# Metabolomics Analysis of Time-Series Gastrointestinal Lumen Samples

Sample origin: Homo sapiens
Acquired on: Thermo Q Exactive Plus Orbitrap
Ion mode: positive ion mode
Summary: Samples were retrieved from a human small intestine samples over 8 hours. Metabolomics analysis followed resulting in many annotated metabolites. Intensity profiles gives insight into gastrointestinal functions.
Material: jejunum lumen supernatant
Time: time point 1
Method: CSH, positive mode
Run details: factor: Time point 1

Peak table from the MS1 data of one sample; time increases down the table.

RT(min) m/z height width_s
3.06 281.2682 9.6e4 3
3.06 757.5188 9.2e4 2
3.06 388.3950 8.6e4 2
3.07 140.0687 5.0e5 3
3.07 236.1685 5.0e5 3
3.07 196.1598 1.6e5 22
3.07 294.2440 1.4e5 4
3.07 425.2421 1.3e5 3
3.07 415.2619 1.1e5 2
3.08 393.2921 1.3e5 3
3.08 415.2131 1.1e5 6
3.08 352.2473 9.8e4 5
3.09 598.4913 4.9e5 3
3.09 503.2587 2.4e5 3
3.09 343.3332 1.9e5 14
3.09 214.0679 1.5e5 17
3.09 493.2294 1.5e5 3
3.09 430.2577 1.0e5 3
3.09 166.0981 9.7e4 7
3.09 487.2429 9.1e4 2
3.09 178.1345 8.4e4 19
3.09 315.2113 8.2e4 7
3.09 332.2957 2.4e5 2
3.09 390.3593 1.6e5 4
3.09 341.3176 1.5e5 7
3.09 297.2630 1.3e5 4
3.09 196.1619 1.1e5 7
3.09 566.2329 1.0e5 3
3.09 359.3282 9.9e4 2
3.09 158.0199 9.5e4 7
3.09 142.1596 8.6e4 8
3.09 401.3755 8.2e4 2
3.10 158.0352 1.0e5 22
3.10 199.1834 8.4e4 3
3.10 291.2440 7.3e4 6
3.11 142.0043 3.7e5 14
3.11 158.9647 1.6e5 7
3.11 144.9827 1.4e5 9
3.11 580.3668 1.2e5 1
3.11 196.1565 8.4e4 6
3.12 356.9107 2.2e5 6
3.12 164.9307 1.3e5 7
3.12 220.9351 2.4e5 6
3.12 198.1965 1.2e5 5
3.12 158.1909 1.0e5 2
3.12 488.8744 8.6e4 5
3.12 540.8915 8.4e4 4
3.12 173.0792 7.7e4 4
3.13 451.3046 3.4e5 4
3.13 446.3492 3.3e5 3
3.13 395.2784 2.6e5 2
3.13 362.9275 2.4e5 7
3.13 474.3806 2.2e5 4
3.13 278.8942 1.6e5 6
3.13 294.9401 1.6e5 5
3.13 225.2101 1.5e5 5
3.13 252.0468 1.4e5 4
3.13 346.8823 1.2e5 5
3.13 301.1955 1.2e5 4
3.13 198.1944 1.1e5 3
3.13 534.8744 1.0e5 5
3.13 196.2196 9.9e4 16
3.13 217.1057 9.9e4 5
3.13 159.0272 9.6e4 11
3.13 239.2255 9.3e4 5
3.13 215.1058 9.2e4 7
3.13 304.2622 8.5e4 1
3.14 283.2756 1.4e5 29
3.14 414.8701 1.3e5 4
3.14 199.1819 8.0e4 7
3.14 258.1508 7.8e4 3
3.14 198.2365 7.7e4 4
3.15 430.9152 2.5e5 6
3.15 187.0582 1.7e5 7
3.15 420.8865 1.6e5 6
3.15 466.8869 1.5e5 4
3.15 186.2225 9.4e4 3
3.16 422.3856 4.0e5 2
3.16 424.8982 1.7e5 6
3.16 472.9038 1.1e5 5
3.16 128.9540 7.9e4 4
3.16 152.9477 7.3e4 4
3.16 216.9235 3.2e5 7
3.16 429.2415 2.0e5 4
3.16 352.8991 1.5e5 6
3.16 218.9206 1.2e5 6
3.16 214.1214 8.3e4 2
3.17 385.2363 1.4e5 3
3.17 378.3594 1.3e5 2
3.17 144.1389 7.3e4 9
3.18 356.2806 2.5e5 2
3.18 408.3121 2.3e5 4
3.18 249.1856 2.0e5 2
3.18 196.1810 1.6e5 5
3.18 124.0874 1.1e5 14
3.18 297.2913 9.9e4 7
3.19 438.3497 1.9e5 2
3.19 214.0646 1.3e5 3
3.19 308.2082 1.0e5 7
3.20 575.4355 4.6e5 2
3.20 557.2693 4.3e5 4
3.20 151.0971 2.2e5 106
3.20 541.2514 1.1e5 3
3.20 551.2526 3.2e5 4
3.20 487.4202 3.1e5 4
3.20 484.2681 1.4e5 4
3.20 298.2749 1.4e5 4
3.20 239.1495 1.3e5 5
3.21 236.1684 5.0e5 4
3.21 140.0687 4.5e5 3
3.21 506.2719 2.8e5 4
3.21 881.5687 2.4e5 2
3.21 443.3497 2.4e5 3
3.21 150.0271 2.4e5 3
3.21 465.3014 1.9e5 5
3.21 844.5991 1.9e5 2
3.21 443.2764 8.0e4 4
3.22 460.3454 4.1e5 3
3.22 472.4014 3.4e5 4
3.22 1646.1730 3.0e5 2
3.22 430.3542 2.2e5 2
3.23 483.2646 3.2e5 4
3.23 842.6408 1.9e5 2
3.23 197.1683 1.2e5 50
3.23 619.2398 2.0e5 4
3.23 693.2448 1.9e5 3
3.23 458.3857 1.8e5 3
3.25 318.2417 2.3e5 14
3.25 460.2711 9.1e4 5
3.26 310.3115 2.4e5 3
3.26 186.2224 8.6e4 15
3.26 209.2020 8.5e4 4
3.26 276.2001 8.1e4 3
3.26 138.0919 1.0e5 6
3.27 158.0199 9.0e4 5
3.27 214.0583 8.8e4 4
3.27 166.0982 8.7e4 3
3.27 422.8833 8.6e4 3
3.28 196.1598 1.7e5 17
3.28 211.1943 1.1e5 4
3.28 230.1413 8.7e4 7
3.29 390.2805 1.6e5 3
3.29 158.0640 7.9e4 9
3.30 401.3751 9.4e4 2
3.30 158.0353 8.9e4 3
3.30 198.2355 8.2e4 6
3.30 357.3375 1.9e5 2
3.30 769.5978 1.4e5 2
3.30 279.3057 1.2e5 2
3.30 458.4219 9.9e4 6
3.30 141.1391 9.3e4 5
3.30 411.3416 8.8e4 9
3.31 281.2681 8.3e4 3
3.32 534.3726 1.3e5 2
3.32 489.3143 1.2e5 2
3.32 252.0468 1.2e5 3
3.32 439.3526 9.4e4 3
3.32 359.3282 8.6e4 8
3.33 196.1788 1.1e5 11
3.33 196.1198 1.2e5 4
3.33 397.2728 1.1e5 2
3.34 771.5779 1.9e5 4
3.34 239.2255 1.3e5 5
3.34 410.8574 8.7e4 14
3.34 243.9424 8.2e4 3
3.34 412.8549 8.1e4 3
3.34 128.9539 8.0e4 10
3.35 214.1097 2.4e5 13
3.35 278.8943 1.8e5 16
3.35 304.8955 1.1e5 2
3.35 260.1522 8.7e4 9
3.35 232.1151 8.6e4 53
3.36 284.9111 9.3e4 5
3.36 214.0626 8.2e4 6
3.36 214.0713 2.8e5 29
3.36 459.4172 1.8e5 2
3.36 481.2548 9.2e4 6
3.37 336.3273 2.9e5 3
3.37 358.3089 1.8e5 2
3.37 225.2100 1.7e5 14
3.37 164.9306 1.3e5 13
3.37 210.0590 1.1e5 8
3.37 214.0644 1.1e5 5
3.37 196.2210 9.6e4 9
3.37 258.1506 8.7e4 13
3.37 152.9477 7.7e4 2
3.37 415.2131 7.3e4 8
3.38 628.1968 3.5e5 2
3.38 629.1977 2.4e5 3
3.38 424.8982 1.8e5 26
3.38 217.1056 1.8e5 5
3.38 414.8697 1.3e5 5
3.38 614.4115 9.3e4 7
3.38 334.2365 8.3e4 5
3.38 199.1836 8.0e4 16
3.39 214.0358 4.6e5 6
3.39 436.3994 1.5e5 2
3.39 602.8619 8.7e4 7
3.39 482.8582 8.1e4 4
3.39 196.1809 1.7e5 13
3.39 214.0675 1.1e5 5
3.39 281.2680 8.8e4 3
3.39 214.1198 8.0e4 6
3.39 342.8698 7.9e4 5
3.40 237.0769 1.1e5 4
3.41 214.0298 3.6e5 4
3.41 304.2622 1.1e5 7
3.41 144.1751 1.0e5 7
3.41 198.2364 9.1e4 6
3.41 140.9978 8.3e4 7
3.41 524.8453 8.2e4 12
3.42 392.3745 1.3e5 2
3.42 440.4476 7.8e4 2
3.42 434.0185 7.2e4 10
3.42 213.2284 1.4e5 11
3.42 626.3505 1.3e5 4
3.42 398.8989 1.2e5 3
3.42 199.1814 9.2e4 15
3.42 125.9866 8.7e4 6
3.42 572.3634 8.2e4 3
3.43 218.0851 1.0e5 16
3.43 164.1369 8.9e4 12
3.43 456.8578 8.7e4 5
3.43 158.0971 7.2e4 11
3.44 214.0627 1.5e5 3
3.44 173.0791 1.1e5 5
3.44 252.0466 1.1e5 4
3.44 158.0198 8.5e4 5
3.44 178.1345 8.1e4 4
3.45 701.6216 2.6e5 2
3.45 214.1128 1.6e5 16
3.45 211.1942 1.3e5 4
3.45 466.8866 1.3e5 14
3.45 228.2333 8.7e4 4
3.46 230.1413 8.7e4 2
3.46 459.4170 1.7e5 2
3.46 178.1233 1.3e5 5
3.46 606.4701 1.1e5 2
3.46 354.8956 9.6e4 2
3.46 360.3249 9.0e4 3
3.46 598.8497 8.6e4 5
3.47 160.0149 9.8e4 3
3.48 167.1548 1.4e5 10
3.49 246.2437 8.6e4 3
3.49 626.3506 1.8e5 6
3.50 200.8829 2.2e5 2
3.50 471.2265 1.5e5 3
3.50 479.4146 8.8e4 3
3.51 819.5196 5.1e5 3
3.51 454.2943 3.2e5 4
3.51 549.2429 2.4e5 3
3.51 209.0814 2.4e5 3
3.51 191.0710 2.2e5 2
3.51 123.0991 2.1e5 3
3.51 123.1018 1.3e5 3
3.51 200.8884 1.2e5 2
3.51 276.1996 8.0e4 2
3.52 261.1497 4.0e5 3
3.52 458.3491 1.9e5 3
3.52 304.1770 3.9e5 4
3.54 783.5778 4.0e5 2
3.54 187.1269 8.0e4 8
3.55 458.4222 4.7e5 2
3.55 394.3031 3.7e5 2
3.55 472.4378 3.6e5 2
3.55 258.0985 2.0e5 7
3.56 214.0747 4.9e5 69
3.56 405.3851 3.2e5 2
3.56 196.1802 1.5e5 6
3.57 447.4326 4.1e5 2
3.57 461.4480 3.3e5 2
3.57 138.0919 9.3e4 3
3.57 232.1150 9.2e4 19
3.58 658.4446 2.5e5 3
3.58 421.2941 1.2e5 3
3.58 395.3147 2.7e5 3
3.58 478.1797 2.4e5 2
3.58 297.2912 1.1e5 12
3.58 196.1197 1.0e5 15
3.58 482.8585 8.4e4 5
3.58 785.5917 8.0e4 2
3.59 534.8744 1.4e5 9
3.59 479.1803 1.3e5 2
3.59 422.8836 9.5e4 3
3.59 530.8623 7.9e4 12
3.61 381.2993 1.0e5 10
3.61 524.8453 8.8e4 5
3.62 225.2100 1.9e5 12
3.62 211.1942 1.1e5 11
3.62 243.9425 1.1e5 5
3.62 158.1910 9.0e4 2
3.62 284.9113 8.7e4 6
3.62 214.0679 1.1e5 11
3.62 252.0467 1.0e5 8
3.63 213.2286 1.0e5 3
3.63 498.9028 8.7e4 13
3.64 168.1237 8.1e4 8
3.64 280.8909 7.6e4 5
3.65 164.1369 9.1e4 5
3.65 488.8741 1.4e5 17
3.65 125.9867 8.8e4 2
3.66 436.3292 2.6e5 2
3.66 449.3239 2.5e5 3
3.66 140.9980 1.0e5 9
3.67 538.1461 1.8e5 2
3.67 196.2189 8.9e4 6
3.67 200.9529 8.4e4 7
3.67 198.2372 7.9e4 22
3.68 158.0199 9.8e4 9
3.68 215.1058 9.5e4 6
3.68 456.8578 7.8e4 6
3.68 608.8789 1.4e5 6
3.68 183.1944 9.4e4 4
3.68 157.0841 8.6e4 5
3.68 209.2021 8.3e4 2
3.69 407.3510 4.8e5 3
3.69 430.4268 3.0e5 3
3.69 478.8457 8.8e4 3
3.70 540.8913 1.8e5 13
3.70 214.0645 1.4e5 7
3.70 214.1126 1.2e5 2
3.70 130.1617 9.4e4 23
3.71 626.3509 1.3e5 2
3.71 159.0272 1.1e5 39
3.71 275.2785 8.7e4 7
3.71 214.0679 1.5e5 8
3.71 312.3272 1.2e5 2
3.71 158.0352 1.1e5 12
3.71 412.8547 8.3e4 4
3.73 152.9477 8.3e4 10
3.74 166.0981 9.1e4 3
3.74 146.9809 8.5e4 3
3.75 301.1955 1.8e5 9
3.75 167.0347 1.2e5 4
3.75 460.2708 1.0e5 5
3.75 489.3145 3.6e5 2
3.75 236.1685 3.4e5 3
3.75 576.4200 3.3e5 2
3.75 590.4356 3.2e5 2
3.75 534.3729 3.0e5 2
3.75 343.3331 2.5e5 5
3.75 532.3934 2.4e5 2
3.75 122.0969 1.3e5 3
3.75 294.2439 1.1e5 3
3.75 315.2113 1.1e5 2
3.75 451.3627 1.1e5 5
3.75 196.2208 1.1e5 9
3.75 481.2552 1.0e5 4
3.75 503.3420 9.4e4 2
3.75 722.5545 7.3e4 4
3.76 481.2859 4.6e5 3
3.76 702.2162 4.4e5 3
3.76 376.2988 3.5e5 4
3.76 158.9646 2.8e5 38
3.76 350.2553 2.6e5 5
3.76 382.3804 2.5e5 3
3.76 425.4481 2.2e5 3
3.76 140.0687 2.1e5 1
3.76 439.4635 2.1e5 4
3.76 321.3164 2.0e5 2
3.76 336.2521 2.0e5 3
3.76 196.1809 1.7e5 31
3.76 458.4224 1.5e5 2
3.76 359.3282 1.3e5 3
3.76 230.1412 1.0e5 3
3.76 411.4326 9.8e4 2
3.76 417.3784 9.7e4 5
3.77 225.1968 1.4e5 8
3.77 198.1965 1.3e5 5
3.77 121.0289 1.3e5 2
3.77 284.9112 1.1e5 7
3.77 246.2440 1.0e5 7
3.78 216.9235 4.6e5 65
3.78 214.0575 1.1e5 2
3.78 750.6032 3.3e5 3
3.78 450.3423 1.3e5 2
3.80 214.0306 4.6e5 4
3.80 442.4269 3.3e5 4
3.80 319.3369 1.4e5 2
3.80 809.6292 1.2e5 2
3.80 239.1495 9.8e4 6
3.80 132.1388 8.1e4 8
3.81 374.3428 9.2e4 2
3.81 140.9975 8.5e4 4
3.81 304.2619 8.1e4 3
3.81 412.8546 7.7e4 7
3.82 213.2285 1.5e5 6
3.82 451.3412 1.2e5 3
3.83 276.1999 8.3e4 7
3.83 444.4064 7.9e4 5
3.84 214.1447 4.6e5 3
3.84 196.1598 1.7e5 10
3.84 214.1130 1.5e5 8
3.84 196.1619 1.3e5 7
3.84 158.0199 1.1e5 7
3.84 214.0644 8.6e4 6
3.84 140.9978 7.7e4 4
3.85 414.8698 1.4e5 17
3.85 196.2191 9.1e4 2
3.85 209.2019 7.2e4 5
